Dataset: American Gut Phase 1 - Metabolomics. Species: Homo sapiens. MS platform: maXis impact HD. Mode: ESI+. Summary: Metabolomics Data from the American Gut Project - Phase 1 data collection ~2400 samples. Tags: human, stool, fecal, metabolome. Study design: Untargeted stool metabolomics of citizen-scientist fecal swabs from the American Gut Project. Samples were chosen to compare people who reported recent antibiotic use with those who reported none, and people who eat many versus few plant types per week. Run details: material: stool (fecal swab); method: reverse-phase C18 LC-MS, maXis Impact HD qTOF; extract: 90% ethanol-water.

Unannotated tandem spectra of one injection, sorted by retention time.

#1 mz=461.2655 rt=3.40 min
87.042	9
89.059	100
133.085	81
134.089	9
144.077	35
155.098	17
166.089	36
177.111	55
188.103	47
199.126	14
210.115	25
221.137	26
232.130	12
243.150	10

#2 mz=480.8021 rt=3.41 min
89.058	100
102.067	12
133.085	93
144.075	12
166.089	30
177.112	42
188.102	22
199.124	11
210.117	17
221.139	21
232.130	10
243.149	14
254.143	8
479.248	46

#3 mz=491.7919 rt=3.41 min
89.059	99
133.086	100
134.087	13
144.078	19
166.090	55
177.112	48
188.103	29
210.114	29
221.138	21
232.129	30
254.143	24
276.154	18
483.281	76
483.782	50

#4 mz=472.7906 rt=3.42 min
80.053	17
87.043	13
89.059	95
102.066	14
124.079	14
133.085	100
134.089	6
146.094	15
155.099	41
177.112	85
199.125	26
221.138	23
243.154	6
265.165	6

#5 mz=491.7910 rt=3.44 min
80.054	10
87.042	11
89.059	90
102.068	13
124.081	13
133.085	100
155.099	26
166.090	16
177.111	47
188.102	19
199.125	22
221.139	21
243.151	11
483.280	14

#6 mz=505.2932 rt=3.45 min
87.042	7
89.059	100
133.085	96
144.075	25
166.089	49
177.111	48
188.102	47
199.126	14
210.117	28
221.138	22
232.129	19
243.152	8
254.142	16
505.292	9

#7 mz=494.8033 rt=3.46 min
80.053	7
87.043	13
89.059	77
90.063	6
102.066	19
124.079	15
133.085	100
146.094	10
155.098	25
177.110	59
199.124	26
221.137	19
243.152	11
265.162	9

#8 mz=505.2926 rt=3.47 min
89.058	81
133.085	100
144.077	33
155.098	10
166.090	49
177.111	42
188.103	34
199.126	19
210.117	33
221.139	22
232.129	25
243.150	11
254.142	12
505.293	14

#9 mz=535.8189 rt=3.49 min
89.059	79
133.085	88
144.077	23
166.090	38
177.112	33
188.101	27
210.116	31
221.136	24
232.128	25
276.158	22
524.828	22
527.308	100
527.805	43
535.816	83

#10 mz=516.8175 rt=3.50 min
80.053	14
87.042	10
89.059	88
102.066	16
124.081	13
131.071	6
133.085	100
146.092	13
155.098	34
177.111	71
199.125	18
221.140	30
243.153	10
265.170	8

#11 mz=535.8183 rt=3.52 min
89.059	96
102.067	17
103.037	15
133.085	100
166.088	18
177.111	53
188.103	17
199.123	18
210.115	15
221.138	28
232.129	24
527.304	32
527.811	21
535.817	28

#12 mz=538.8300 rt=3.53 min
80.054	13
87.042	12
89.058	78
102.067	17
124.080	10
133.085	100
134.090	8
146.093	7
155.098	26
177.111	65
199.124	28
221.137	33
243.153	12
265.165	10

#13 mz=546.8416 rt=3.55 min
87.043	13
89.058	92
133.085	100
144.076	22
155.098	12
166.089	24
177.112	54
188.104	39
199.127	16
210.115	17
221.135	28
232.131	20
243.152	12
545.287	37

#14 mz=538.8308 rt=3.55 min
80.053	7
89.059	58
102.066	12
124.080	17
131.068	6
133.086	100
134.089	9
155.098	17
168.107	8
177.112	59
199.125	19
221.138	20
243.150	18
265.167	12

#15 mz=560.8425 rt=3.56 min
80.054	9
87.042	16
89.058	100
102.067	14
124.081	17
133.085	81
134.088	9
146.093	9
155.098	32
177.111	80
199.126	38
221.138	47
243.151	23
265.164	13

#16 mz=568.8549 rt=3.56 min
89.058	88
117.089	9
133.085	100
144.076	17
166.089	20
177.112	61
188.102	20
210.117	14
221.139	23
232.128	18
254.140	14
265.161	11
276.154	12
567.303	69

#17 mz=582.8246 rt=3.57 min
89.059	18
133.085	19
166.091	5
177.112	11
188.102	6
276.156	4
571.329	17
571.834	11
572.335	4
579.316	7
579.842	21
580.347	8
580.851	8
582.825	100

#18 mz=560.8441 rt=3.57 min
80.054	16
87.043	16
89.059	93
102.067	13
124.080	16
131.069	10
133.085	100
146.094	10
155.098	21
177.112	71
199.124	33
221.136	29
243.150	14
265.165	18

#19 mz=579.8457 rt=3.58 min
89.058	88
133.084	79
144.075	17
177.111	45
188.101	22
210.117	17
221.134	16
232.130	17
254.143	22
276.157	25
569.357	19
571.331	72
571.829	37
579.844	100

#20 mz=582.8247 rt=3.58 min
89.058	23
133.085	29
144.076	8
177.111	23
188.104	8
221.136	7
232.132	7
571.333	13
571.838	12
579.311	6
579.845	32
580.334	17
580.844	6
582.826	100

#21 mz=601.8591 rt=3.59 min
89.059	51
131.068	14
133.085	62
144.077	26
177.111	37
210.115	17
221.138	16
232.128	14
254.141	27
590.870	16
593.349	42
593.847	38
599.380	17
601.858	100

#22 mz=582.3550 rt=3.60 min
80.054	10
87.043	9
89.058	75
102.067	7
124.080	7
133.085	100
155.098	26
175.096	6
177.111	66
199.126	30
221.138	38
243.152	23
265.165	15
580.346	6

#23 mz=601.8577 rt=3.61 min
89.058	49
133.085	60
177.111	31
188.104	17
221.136	16
232.128	12
254.140	16
276.159	22
591.372	13
593.345	65
593.847	33
594.355	14
599.874	12
601.855	100

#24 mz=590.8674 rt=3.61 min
89.058	90
133.085	100
144.077	16
177.111	82
188.102	42
199.126	18
210.115	16
221.139	28
232.129	23
254.144	16
265.163	15
298.167	16
589.316	53
590.865	18

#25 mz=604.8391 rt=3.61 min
89.059	16
133.085	20
144.077	9
166.089	5
177.109	9
210.117	6
276.154	6
593.342	17
593.848	10
594.348	5
601.856	38
602.359	13
602.865	10
604.840	100

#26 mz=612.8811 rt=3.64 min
89.059	100
133.085	88
144.078	21
166.089	25
177.111	58
188.106	18
199.127	16
210.115	16
221.137	23
232.129	31
254.144	16
265.161	19
611.326	70
612.882	18

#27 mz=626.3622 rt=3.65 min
87.044	9
89.058	71
133.085	69
177.112	43
199.125	27
221.137	39
265.168	14
541.009	10
615.361	12
622.027	12
623.032	100
623.879	18
624.031	38
624.373	19

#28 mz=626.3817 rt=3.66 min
87.043	12
89.059	67
131.068	10
133.085	85
155.098	21
177.111	73
199.123	30
221.138	44
243.152	19
265.166	19
623.032	100
623.867	10
624.033	27
624.378	9

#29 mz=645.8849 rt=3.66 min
89.059	38
133.086	56
144.077	10
177.112	29
188.103	11
221.136	10
276.157	8
634.897	11
637.371	42
637.879	31
638.371	10
643.412	15
643.914	16
645.886	100

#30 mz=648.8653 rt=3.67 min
89.059	19
133.085	26
166.090	9
177.113	16
210.116	8
243.154	7
276.154	9
637.368	10
637.878	9
645.355	8
645.887	39
646.384	20
646.893	14
648.864	100

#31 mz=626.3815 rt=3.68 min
89.058	36
102.067	5
131.070	6
133.085	43
155.099	11
177.113	31
199.124	15
221.139	22
243.150	11
265.165	10
541.005	6
623.033	100
623.875	5
624.036	30

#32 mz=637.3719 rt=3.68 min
89.059	59
133.085	100
144.077	15
166.090	23
177.112	42
188.104	23
210.117	21
221.139	23
232.128	15
276.154	15
633.846	12
634.338	13
634.904	14
637.371	36

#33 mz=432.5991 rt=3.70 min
80.053	22
87.045	6
89.058	74
90.063	4
102.067	35
117.095	5
124.080	34
133.085	100
135.089	5
146.092	13
155.095	16
177.111	32
199.127	6
221.138	20

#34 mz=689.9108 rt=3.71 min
89.058	39
133.083	50
144.076	11
175.096	13
177.112	14
188.105	9
221.138	15
276.158	10
678.920	24
681.392	35
681.893	10
687.436	33
687.940	25
689.910	100

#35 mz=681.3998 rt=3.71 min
89.059	91
133.086	100
144.078	25
177.111	87
210.116	24
221.136	17
254.142	29
276.155	27
298.166	15
678.370	26
678.872	16
678.911	22
679.428	19
681.399	29

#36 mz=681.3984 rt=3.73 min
87.043	9
89.058	82
133.085	100
144.076	13
177.111	41
188.104	40
221.135	14
254.143	9
276.155	10
676.907	9
677.869	17
678.924	16
679.415	13
681.392	28

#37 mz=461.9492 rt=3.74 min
80.054	20
87.043	13
89.058	97
102.067	24
111.072	9
124.080	38
133.085	100
144.077	8
146.094	17
155.098	38
166.090	9
177.111	64
199.123	14
221.140	13

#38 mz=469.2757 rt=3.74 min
80.054	31
87.043	15
89.059	100
102.068	15
124.081	21
133.085	98
144.074	18
166.089	35
177.113	76
188.102	26
210.116	19
215.127	46
232.129	17
467.250	20

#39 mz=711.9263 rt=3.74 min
89.059	36
133.086	35
177.112	24
210.114	6
221.138	7
276.154	7
295.247	7
701.420	8
703.412	19
703.910	15
704.416	7
709.444	28
709.943	11
711.928	100

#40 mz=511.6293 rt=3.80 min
87.044	12
89.058	55
124.080	14
133.086	100
144.074	19
166.086	19
177.112	44
188.104	22
210.115	28
215.129	97
221.137	25
232.130	22
479.281	32
497.296	16

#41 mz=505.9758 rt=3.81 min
80.053	22
87.045	17
89.058	79
102.067	22
124.080	34
133.085	100
134.091	8
146.094	18
155.098	30
168.107	10
177.112	62
199.123	12
221.136	17
265.164	8

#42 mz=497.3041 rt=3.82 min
80.054	22
89.058	100
124.080	27
133.084	72
144.077	19
146.094	17
155.098	29
166.088	19
177.111	28
199.124	17
215.127	61
216.127	15
221.139	26
479.285	36

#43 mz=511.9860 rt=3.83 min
87.043	16
89.059	87
102.066	22
124.079	18
133.085	100
144.075	16
146.092	21
155.097	22
177.110	56
188.102	42
210.114	20
215.126	29
221.137	20
479.282	19

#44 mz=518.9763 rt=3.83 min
80.054	27
87.044	9
89.058	91
102.067	15
124.080	34
133.085	100
144.079	18
146.093	13
155.099	23
168.106	12
177.111	70
199.125	15
221.136	18
243.152	13

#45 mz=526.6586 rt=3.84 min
80.055	27
89.058	49
102.067	23
124.080	31
133.086	100
144.077	15
146.093	20
155.098	27
166.091	36
177.110	70
188.103	24
210.117	15
221.136	31
243.154	18

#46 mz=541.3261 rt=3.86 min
87.042	16
89.058	73
102.067	16
124.080	26
133.085	100
144.076	28
155.096	16
177.111	49
188.102	18
199.124	16
210.117	14
215.128	69
221.138	28
523.310	18

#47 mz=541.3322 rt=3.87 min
89.059	95
102.064	29
124.080	28
133.086	100
144.078	16
146.094	19
166.091	54
177.113	53
188.099	19
199.121	24
215.126	58
221.139	18
232.137	14
523.310	23

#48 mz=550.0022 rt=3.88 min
87.043	15
89.058	79
102.067	32
124.081	28
133.085	100
146.095	16
155.098	33
168.105	9
177.112	80
188.101	10
190.119	8
199.123	32
221.137	29
243.153	12

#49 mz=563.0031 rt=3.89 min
87.043	10
89.058	76
102.068	16
124.079	15
133.085	100
144.076	10
146.093	11
155.098	32
166.091	26
177.111	66
188.102	9
199.124	27
210.112	14
221.138	24

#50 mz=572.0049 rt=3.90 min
89.059	92
102.067	15
124.080	20
133.085	100
144.078	23
155.100	28
166.091	29
177.112	55
188.102	35
221.140	30
232.128	22
243.149	25
265.166	16
569.312	19

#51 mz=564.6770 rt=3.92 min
80.054	16
87.042	37
89.058	63
102.068	17
111.073	24
124.081	37
133.086	100
155.097	27
168.109	18
177.111	94
199.126	35
221.138	24
441.263	12
562.967	13

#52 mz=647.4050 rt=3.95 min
89.056	14
115.075	11
133.090	9
215.126	100
216.130	8
259.153	22
303.182	21
347.207	13
463.247	9
611.362	8
629.379	14
630.374	12
644.011	8
647.405	37

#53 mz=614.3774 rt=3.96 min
80.053	11
87.045	12
89.059	36
117.089	18
124.080	34
133.085	100
177.112	67
188.105	29
189.041	10
221.139	16
254.144	14
276.157	13
283.166	11
611.321	10

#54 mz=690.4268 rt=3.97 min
89.056	9
125.098	6
197.118	5
199.125	5
215.127	94
216.128	13
259.154	22
303.181	17
309.183	5
329.199	8
655.386	11
673.393	11
674.395	6
690.431	100

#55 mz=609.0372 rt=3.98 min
89.058	92
124.083	34
133.085	100
146.093	33
155.100	53
160.101	15
177.112	91
187.098	21
221.141	26
443.271	16
534.074	20
607.265	16
607.326	22
607.367	17

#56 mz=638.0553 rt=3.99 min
80.053	28
87.043	25
89.058	65
102.067	15
124.084	31
131.070	13
133.085	100
155.097	18
177.113	70
190.118	13
221.140	43
243.153	22
265.167	33
309.189	12

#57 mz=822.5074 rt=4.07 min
89.062	18
215.127	69
223.138	10
241.144	13
259.153	16
329.196	11
347.099	11
553.719	10
628.845	9
670.285	13
708.453	10
787.304	10
787.471	12
822.513	100

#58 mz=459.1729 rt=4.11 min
89.057	25
133.086	27
177.113	12
349.115	26
350.131	14
367.123	28
368.117	12
385.131	45
386.134	13
387.138	13
389.244	13
403.144	26
413.159	20
459.170	100

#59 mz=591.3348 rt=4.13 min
87.045	5
89.058	15
133.086	8
166.090	5
177.112	19
199.131	4
200.136	4
243.149	9
246.160	3
265.161	5
286.197	5
309.178	4
588.349	4
591.335	100

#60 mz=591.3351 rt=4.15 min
89.057	10
102.068	7
124.078	4
133.085	17
166.090	3
177.111	13
178.118	4
188.101	5
199.127	9
243.156	7
243.191	4
265.158	3
589.358	5
591.337	100
